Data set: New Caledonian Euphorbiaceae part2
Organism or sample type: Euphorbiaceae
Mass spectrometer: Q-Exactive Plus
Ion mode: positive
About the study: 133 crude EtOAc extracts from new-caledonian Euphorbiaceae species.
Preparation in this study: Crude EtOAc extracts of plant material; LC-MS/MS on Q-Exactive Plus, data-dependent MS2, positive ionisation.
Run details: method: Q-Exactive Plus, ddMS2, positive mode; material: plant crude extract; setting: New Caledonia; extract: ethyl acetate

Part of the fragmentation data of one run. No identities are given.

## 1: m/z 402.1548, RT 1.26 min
strong (>30%): 70.0657 177.0544
medium (5-30%): 139.0388 181.0494 345.0965
weak (<5%): 163.0384 178.0588 234.1129

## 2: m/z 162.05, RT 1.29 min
strong (>30%): 84.9601 134.0600
medium (5-30%): 102.9705 106.0654
weak (<5%): 134.9787 135.0442 135.0633

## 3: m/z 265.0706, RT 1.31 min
strong (>30%): 139.0389
medium (5-30%): 142.9502 221.0444 229.0493 247.0597 265.0702
weak (<5%): 97.0287 127.0388 140.0423 163.0387 167.0338 177.0541 186.9402 191.0701 201.0546 205.0499 219.0650

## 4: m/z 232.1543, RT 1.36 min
strong (>30%): 114.0915
medium (5-30%): 132.1019 214.1435
weak (<5%): 55.0549 69.0705 83.0497 96.0810 101.0601 115.0755 115.0947 215.1469

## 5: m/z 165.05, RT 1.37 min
strong (>30%): 147.0439
medium (5-30%): 84.9602 119.0493 121.0648 142.9669 148.0472
weak (<5%): 79.0217 91.0547 114.9862 115.9643 123.0443 137.0114 150.9509

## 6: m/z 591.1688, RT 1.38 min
strong (>30%): 591.1681
medium (5-30%): 429.1144
weak (<5%): 54.9175 85.9547 185.0422 211.9286 221.1406

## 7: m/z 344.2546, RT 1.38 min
strong (>30%): 114.0915 227.1751
medium (5-30%): 96.0813 131.1179 228.1590 244.2017 326.2435 327.2253
weak (<5%): 79.0216 89.0602 115.0947 214.1429 226.1901 228.1792

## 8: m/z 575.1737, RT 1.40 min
strong (>30%): 233.0420 297.0579 531.1840
medium (5-30%): 135.0052 185.0425 368.1234 369.1299 532.1870
weak (<5%): 298.0621 301.1032

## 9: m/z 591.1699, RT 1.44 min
strong (>30%): 591.1677
medium (5-30%): 180.8404 329.0382 428.4949 429.1141
weak (<5%): 277.1547 316.3391 356.3306

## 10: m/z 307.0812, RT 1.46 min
strong (>30%): 147.0439 161.0596 189.0544 191.0338 201.0545
medium (5-30%): 61.0289 121.0285 133.0647 173.0598 177.0545 181.0647 185.0591 197.0602 199.0752 213.0553 215.0699 229.0494 243.0648

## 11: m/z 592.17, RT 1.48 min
strong (>30%): 592.1719
medium (5-30%): 185.0417 509.1212 517.1304
weak (<5%): 55.0461 79.9561 292.1571 491.1133 523.1358 523.4022 535.1406 545.1252 561.0453

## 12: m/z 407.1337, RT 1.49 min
strong (>30%): 109.0287 119.0856 121.0647 143.0856 145.1011 147.0807 157.1013 161.0960 169.1013 173.0960 185.0964 189.0902 197.0958 213.0910 223.1117 251.1068 263.0894 279.1017

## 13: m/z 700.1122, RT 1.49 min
strong (>30%): 191.9535
medium (5-30%): 55.9350 150.9515 178.9465 204.9614 209.9641 215.9715 292.1411 496.0620 520.0657 604.1740 643.1180 685.8831
weak (<5%): 115.8827 195.9528 328.3816 521.0685 582.8958

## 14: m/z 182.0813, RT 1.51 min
strong (>30%): 108.0811 125.0599 136.0757 164.0705 182.0811
medium (5-30%): 67.0549 79.0548 81.0704 84.9602 95.0495 97.0653 109.0650 113.9639 126.0551 126.0914 154.0862 155.9746 159.0063

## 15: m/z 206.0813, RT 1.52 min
strong (>30%): 178.0862 206.0811
medium (5-30%): 67.0548 95.0495 108.0810 110.0603 147.0439 150.0913 179.0895
weak (<5%): 119.0494 122.0964 175.0389 192.0421

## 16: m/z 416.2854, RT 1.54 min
strong (>30%): 89.0602 133.0860
weak (<5%): 66.9005 165.7990

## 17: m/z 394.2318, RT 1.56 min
strong (>30%): 394.2312
medium (5-30%): 266.1836
weak (<5%): 267.1866 377.2058

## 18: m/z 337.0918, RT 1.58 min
strong (>30%): 177.0544 191.0700 203.0702 207.0649 217.0495 219.0649 229.0856 231.0649 243.0648
medium (5-30%): 169.0645 197.0595 214.0622 215.0699 221.0446 227.0700 245.0807 259.0597 273.0757

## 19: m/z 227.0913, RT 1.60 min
strong (>30%): 73.0289 140.0467 155.0701 181.0493
medium (5-30%): 123.0442 182.0526 209.0808
weak (<5%): 55.0184 95.0494 114.0914 167.0032 179.0705 181.0831

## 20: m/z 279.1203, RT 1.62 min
strong (>30%): 149.0233 279.1202
medium (5-30%): 57.0706 61.0112 62.0192 150.0269 204.0752
weak (<5%): 81.0332 97.0285 98.9751 147.1167 153.0181 175.9575 182.9957 201.0471 229.0251

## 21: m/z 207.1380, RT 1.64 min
strong (>30%): 95.0859 123.0805 149.0959
medium (5-30%): 67.0549 85.0653 93.0702 105.0701 107.0858 119.0857 121.1013 123.1169 147.0802 147.1169 161.1322 165.1272 184.9691 189.1271 207.1380

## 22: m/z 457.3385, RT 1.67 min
strong (>30%): 114.0915 227.1751
medium (5-30%): 96.0811 131.1180 209.1647 226.1910 228.1589 244.2018 327.2271 340.2591 357.2854 439.3268 440.3118
weak (<5%): 113.1074 115.0948 195.1485 339.2765 341.2441

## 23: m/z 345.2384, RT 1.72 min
strong (>30%): 114.0915 228.1591
medium (5-30%): 96.0810 132.1019 227.1750 245.1854 327.2272
weak (<5%): 55.0548 69.0705 101.0597 115.0757 115.0947 137.0596 160.0756 214.1438 229.1631 328.2299

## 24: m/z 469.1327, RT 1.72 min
strong (>30%): 153.0181 317.0839 469.1310
medium (5-30%): 66.0194 154.0626 175.0365 318.0883
weak (<5%): 90.0866 123.0203 155.0675 217.0860 245.0814 337.0892

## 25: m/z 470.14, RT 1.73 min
strong (>30%): 317.0840 318.0883 470.1344
medium (5-30%): 114.0913 153.0184 175.0362 193.0496 257.2770 337.0896
weak (<5%): 51.9122 68.0471 133.1516 153.0541 159.0696 219.9369 254.7724 275.0725

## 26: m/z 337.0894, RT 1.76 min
strong (>30%): 175.0363 185.0417 337.0888
weak (<5%): 81.9248 85.0287 97.0288 225.8851 305.0629

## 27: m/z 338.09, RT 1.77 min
strong (>30%): 64.0346 175.0364 185.0418 338.0930
medium (5-30%): 64.0308 85.0289 176.0399 177.0547 186.0455 213.0337 234.9900 237.0345 263.0494 291.0444 305.0643
weak (<5%): 189.8200 217.1035 275.0485

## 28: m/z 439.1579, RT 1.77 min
strong (>30%): 439.1572
medium (5-30%): 307.1163
weak (<5%): 52.8395 53.5983 60.1619 65.8270 65.8363 72.3196 114.0912

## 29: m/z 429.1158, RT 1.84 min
strong (>30%): 63.9977 399.1982 429.1179
medium (5-30%): 91.0576 236.9045 387.4078
weak (<5%): 70.0655

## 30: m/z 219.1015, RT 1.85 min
strong (>30%): 174.0674 189.0909 201.0909 219.1013
medium (5-30%): 129.0699 131.0856 141.0698 157.0647 158.0725 159.0065 159.0803 169.0645 175.0746 186.0675 190.0941 191.1063
weak (<5%): 64.0444 170.0721

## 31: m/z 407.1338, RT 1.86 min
strong (>30%): 105.0703 107.0857 109.0287 119.0858 131.0858 143.0857 145.1012 157.1015 161.0962 173.0960 185.0961 189.0909 263.0911 343.1176
medium (5-30%): 135.0804 163.1118 183.0805 371.1117

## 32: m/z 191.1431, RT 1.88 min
strong (>30%): 191.1429
medium (5-30%): 61.0113 69.0341 107.0858 121.1013 131.0856 133.1011 135.0804 149.1324 173.1323
weak (<5%): 69.0705 83.0497 95.0860 121.0648 135.1170 146.9459 147.1168 150.9511

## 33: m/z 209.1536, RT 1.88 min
strong (>30%): 83.0496 107.0858 121.1013 135.1168 149.1325 151.1117 167.1430 191.1426 203.9384
medium (5-30%): 55.0548 95.0859 109.1014 125.0959 133.1010 153.0911 163.1482 185.9280 209.1537

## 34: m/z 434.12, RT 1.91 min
strong (>30%): 283.0599 284.0634 313.0704 314.0738 337.0704
medium (5-30%): 295.0602 309.0750 310.0786 323.0910 324.0944 338.0738 349.0706 350.0736 361.0703 362.0739 379.0810 380.0844 397.0917

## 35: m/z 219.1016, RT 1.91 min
strong (>30%): 131.0856 174.0674 189.0909 201.0909 219.1014
medium (5-30%): 129.0699 134.9560 141.0698 157.0106 157.0646 158.0726 159.0064 159.0804 169.0646 175.0747 186.0672 190.0943 192.9621

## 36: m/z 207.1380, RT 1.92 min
strong (>30%): 85.0289 123.1169
medium (5-30%): 81.0703 107.0858 109.1014 119.0859 121.1013 125.0597 147.0804 147.1168 149.0961 151.0753 184.9691 189.1274 207.1378
weak (<5%): 105.0702 124.1204 145.1013

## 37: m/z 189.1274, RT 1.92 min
strong (>30%): 171.1167 189.1273
medium (5-30%): 69.0341 84.0449 119.0857 131.0855 144.9470 145.1013 147.0805 147.1168 156.0934 159.1168 172.1202 174.1040
weak (<5%): 105.0702 133.1014 143.0857 161.0962

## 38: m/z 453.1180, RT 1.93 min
strong (>30%): 191.0337
medium (5-30%): 121.0285 139.0389 163.0388 192.0375 203.0337 243.0654
weak (<5%): 135.0441 147.0441 179.0334 181.0498 205.0493 209.1645 221.0434

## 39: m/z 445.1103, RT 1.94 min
strong (>30%): 162.0284 445.1104
medium (5-30%): 139.0388 169.0475 305.0631
weak (<5%): 147.0038 220.2389 295.0598 359.3433

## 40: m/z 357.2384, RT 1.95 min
strong (>30%): 114.0915
medium (5-30%): 85.0653 96.0811 113.0599 132.1019 190.1225 208.1330 227.1750 228.1592 245.1857
weak (<5%): 69.0704 112.0760 113.1074 115.0757 115.0949 166.1220 207.1493

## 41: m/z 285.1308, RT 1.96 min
strong (>30%): 191.0338 285.1302
medium (5-30%): 79.0217 107.0862 121.0283 163.0387 224.9269 243.0648
weak (<5%): 107.0492 109.0284 114.0913 115.9665 135.0436 192.0375 207.8159

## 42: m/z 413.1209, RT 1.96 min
strong (>30%): 301.1046 369.1309
medium (5-30%): 370.1337
weak (<5%): 301.1403 302.1087

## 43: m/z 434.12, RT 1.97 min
strong (>30%): 283.0600 284.0635 313.0701 314.0735
medium (5-30%): 121.0287 295.0603 309.0751 323.0915 324.0945 337.0711 338.0732 351.0859 367.0817 379.0802 380.0853 397.0894 398.0937
weak (<5%): 297.0745

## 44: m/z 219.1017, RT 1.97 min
strong (>30%): 174.0675 189.0910 201.0910 219.1015
medium (5-30%): 129.0702 131.0855 134.9562 141.0700 150.9510 157.0110 157.0647 159.0068 159.0805 169.0645 175.0748 186.0678 190.0945 192.9621

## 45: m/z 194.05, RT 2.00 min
strong (>30%): 133.0284 178.0259 194.0527
medium (5-30%): 134.0316 137.0596 149.0596 165.0546 179.0294
weak (<5%): 150.0631 161.0229 166.0581 166.9953 185.0056

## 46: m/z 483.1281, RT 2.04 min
strong (>30%): 191.0336
medium (5-30%): 139.0388 151.0386 163.0385 177.0547 192.0373 203.0335
weak (<5%): 181.0496 221.0436 273.0753 285.0746

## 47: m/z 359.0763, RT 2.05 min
strong (>30%): 191.0337
medium (5-30%): 139.0389 163.0390 179.0340 192.0371 203.0336
weak (<5%): 135.0439 181.0492 205.0498 221.0446

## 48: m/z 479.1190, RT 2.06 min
strong (>30%): 317.0650
medium (5-30%): 302.0414 318.0685 460.2770
weak (<5%): 303.0444 461.2802

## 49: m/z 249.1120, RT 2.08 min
strong (>30%): 131.0855 159.0803 187.0752 204.0778 249.1118
medium (5-30%): 65.0521 129.0700 157.0646 161.0960 170.0723 170.9148 171.0803 173.0596 188.9248 189.0909 205.0835 216.0774 231.1013

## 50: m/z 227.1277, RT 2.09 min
strong (>30%): 178.0986 181.0857
medium (5-30%): 65.0420 114.0912 166.0623 167.0043 168.0780 179.1041 182.0895 194.0936 209.1170
weak (<5%): 85.0653 99.0806 121.1011 149.0960 151.0752 165.0546 177.0908

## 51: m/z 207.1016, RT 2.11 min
strong (>30%): 176.0832
medium (5-30%): 161.0597 175.0754 177.0882 192.0781 207.1016
weak (<5%): 133.0650 147.0802 151.0752 177.0547 184.9694

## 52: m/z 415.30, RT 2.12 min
strong (>30%): 114.0916
medium (5-30%): 115.0949 227.1753 228.1593 229.1627 245.1860 341.2413
weak (<5%): 96.0812 113.1076 115.0758 132.1019 169.1335 209.1649 340.2595 342.2459

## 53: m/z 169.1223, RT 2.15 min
strong (>30%): 109.1014 111.0807 127.1118
medium (5-30%): 57.0705 124.1123 128.9505 169.1221
weak (<5%): 61.0113 67.0548 69.0704 81.0703 83.0861 109.0651 111.0442 128.1154 141.0549 150.9510 159.0067

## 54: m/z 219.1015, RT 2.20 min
strong (>30%): 174.0674 189.0908 201.0908 219.1013
medium (5-30%): 63.9480 129.0698 131.0855 134.9561 141.0697 157.0107 157.0647 159.0061 159.0803 169.0645 175.0752 186.0674 190.0943 192.9617

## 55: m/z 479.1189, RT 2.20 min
strong (>30%): 317.0651
medium (5-30%): 302.0418 318.0690

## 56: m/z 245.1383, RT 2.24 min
strong (>30%): 83.0859 97.1015 125.0961
medium (5-30%): 55.0549 57.0342 67.0548 69.0340 79.0547 81.0704 107.0857 133.1012 135.0808 161.0963 167.9536 171.1012 185.9642 189.1120 245.1376

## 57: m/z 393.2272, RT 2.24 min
strong (>30%): 179.1066 197.1172
medium (5-30%): 135.1169 149.0233 161.0961
weak (<5%): 107.0858 133.1008 150.0261 195.9484 198.1204

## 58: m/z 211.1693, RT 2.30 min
strong (>30%): 95.0859 109.1014 135.1169
medium (5-30%): 69.0705 81.0704 83.0497 99.0444 107.0858 109.0651 119.0856 121.1014 133.1014 137.0962 151.1117 151.1482 175.1481 187.9166 193.1588

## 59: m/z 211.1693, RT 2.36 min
strong (>30%): 63.9730 81.0702 95.0858 99.0806 107.0856 109.1013 119.0855 121.1013 123.0804 123.1167 133.1012 135.1168 137.0960 175.1482
medium (5-30%): 71.0497 83.0857 111.0805 193.1587

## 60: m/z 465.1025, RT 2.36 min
strong (>30%): 303.0495
medium (5-30%): 302.0735 304.0526
weak (<5%): 301.0697
